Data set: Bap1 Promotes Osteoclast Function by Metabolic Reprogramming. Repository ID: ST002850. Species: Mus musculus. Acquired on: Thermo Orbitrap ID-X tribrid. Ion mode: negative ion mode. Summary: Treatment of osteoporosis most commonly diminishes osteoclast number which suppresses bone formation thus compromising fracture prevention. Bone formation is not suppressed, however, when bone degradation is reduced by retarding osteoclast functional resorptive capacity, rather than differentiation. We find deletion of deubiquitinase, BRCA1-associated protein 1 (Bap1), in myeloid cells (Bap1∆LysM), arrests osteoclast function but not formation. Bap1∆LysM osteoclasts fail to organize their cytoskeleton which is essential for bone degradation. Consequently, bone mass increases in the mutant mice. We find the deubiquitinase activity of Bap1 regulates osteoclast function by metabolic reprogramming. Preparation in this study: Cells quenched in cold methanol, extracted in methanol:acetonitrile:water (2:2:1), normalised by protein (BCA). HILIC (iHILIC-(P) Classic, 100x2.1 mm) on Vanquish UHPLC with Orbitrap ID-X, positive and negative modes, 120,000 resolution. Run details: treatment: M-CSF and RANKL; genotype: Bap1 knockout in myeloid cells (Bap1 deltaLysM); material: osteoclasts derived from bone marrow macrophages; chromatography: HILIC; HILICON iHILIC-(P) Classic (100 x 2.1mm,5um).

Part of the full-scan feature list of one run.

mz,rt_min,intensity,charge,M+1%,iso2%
213.186,3.61,3.2e3,-,-,-
339.200,3.61,3.0e3,-,-,-
277.129,3.61,3.0e3,-,-,-
142.041,3.61,3.0e3,-,-,-
256.094,3.61,2.7e3,-,-,-
170.082,3.61,2.5e3,-,-,-
246.057,3.64,3.7e4,-,-,-
130.957,3.64,3.6e4,-,-,-
412.299,3.64,3.2e4,-,-,-
305.018,3.64,2.8e4,-,-,-
112.052,3.64,2.8e4,-,-,-
130.931,3.64,2.8e4,-,-,-
178.072,3.64,2.7e4,-,-,-
773.565,3.64,2.4e4,-,-,-
284.268,3.64,2.3e4,-,-,-
162.982,3.64,2.2e4,-,-,-
68.014,3.64,1.9e4,-,-,-
281.249,3.64,1.6e4,1,23,-
87.009,3.64,1.5e4,-,-,-
237.125,3.64,1.4e4,1,25,-
329.152,3.64,1.3e4,-,-,-
125.900,3.64,1.3e4,-,-,-
288.779,3.64,1.2e4,-,-,-
248.054,3.64,1.1e4,-,-,-
504.136,3.64,1.1e4,1,26,-
125.899,3.64,9.4e3,-,-,-
68.996,3.64,8.7e3,-,-,-
69.009,3.64,8.3e3,-,-,-
116.025,3.64,8.3e3,-,-,-
221.155,3.64,8.2e3,-,-,-
433.343,3.64,8.1e3,-,-,-
141.021,3.64,8.0e3,-,-,-
419.328,3.64,7.4e3,-,-,-
130.041,3.64,7.0e3,-,-,-
311.169,3.64,6.9e3,-,-,-
174.964,3.64,6.1e3,-,-,-
269.249,3.64,6.1e3,-,-,-
138.031,3.64,5.8e3,-,-,-
325.184,3.64,5.6e3,-,-,-
248.973,3.64,5.5e3,-,-,-
122.025,3.64,5.4e3,-,-,-
294.029,3.64,5.4e3,-,-,-
243.124,3.64,5.4e3,-,-,-
245.093,3.64,5.3e3,-,-,-
297.244,3.64,5.2e3,-,-,-
242.176,3.64,5.1e3,-,-,-
77.014,3.64,4.5e3,-,-,-
299.202,3.64,4.4e3,-,-,-
118.992,3.64,4.2e3,-,-,-
138.890,3.64,3.7e3,-,-,-
74.991,3.64,3.5e3,-,-,-
178.054,3.64,3.3e3,-,-,-
176.961,3.64,3.2e3,-,-,-
133.052,3.64,3.2e3,-,-,-
202.079,3.64,3.1e3,-,-,-
166.051,3.64,2.9e3,-,-,-
203.093,3.64,2.7e3,-,-,-
184.061,3.64,2.7e3,-,-,-
227.165,3.64,2.6e3,-,-,-
172.063,3.64,2.5e3,-,-,-
197.808,3.64,2.4e3,-,-,-
151.043,3.64,2.3e3,-,-,-
291.145,3.64,2.3e3,-,-,-
438.322,3.67,3.8e4,1,14,-
178.051,3.67,3.3e4,-,-,-
173.496,3.67,3.1e4,-,-,-
123.902,3.67,3.0e4,-,-,-
821.618,3.67,2.2e4,-,-,-
116.934,3.67,2.1e4,-,-,-
227.202,3.67,1.8e4,-,-,-
450.359,3.67,1.2e4,-,-,-
130.051,3.67,9.5e3,-,-,-
236.105,3.67,9.5e3,-,-,-
90.010,3.67,9.5e3,-,-,-
73.029,3.67,9.3e3,-,-,-
253.218,3.67,8.1e3,-,-,-
319.241,3.67,7.1e3,-,-,-
238.109,3.67,6.1e3,-,-,-
157.050,3.67,5.9e3,-,-,-
127.897,3.67,5.8e3,-,-,-
176.093,3.67,5.7e3,-,-,-
251.945,3.67,5.2e3,-,-,-
303.233,3.67,4.8e3,-,-,-
241.108,3.67,4.6e3,-,-,-
297.153,3.67,4.5e3,-,-,-
201.077,3.67,4.5e3,-,-,-
199.072,3.67,4.1e3,-,-,-
199.954,3.67,3.4e3,-,-,-
231.088,3.67,3.3e3,-,-,-
167.058,3.67,3.2e3,-,-,-
156.001,3.67,3.2e3,-,-,-
137.024,3.67,3.2e3,-,-,-
134.036,3.67,3.1e3,-,-,-
118.952,3.67,3.1e3,-,-,-
132.020,3.67,3.0e3,-,-,-
670.350,3.70,1.9e4,1,28,99
259.119,3.70,4.0e3,-,-,-
257.140,3.70,3.2e3,-,-,-
131.036,3.70,2.7e3,-,-,-
92.928,3.72,3.3e4,-,-,-
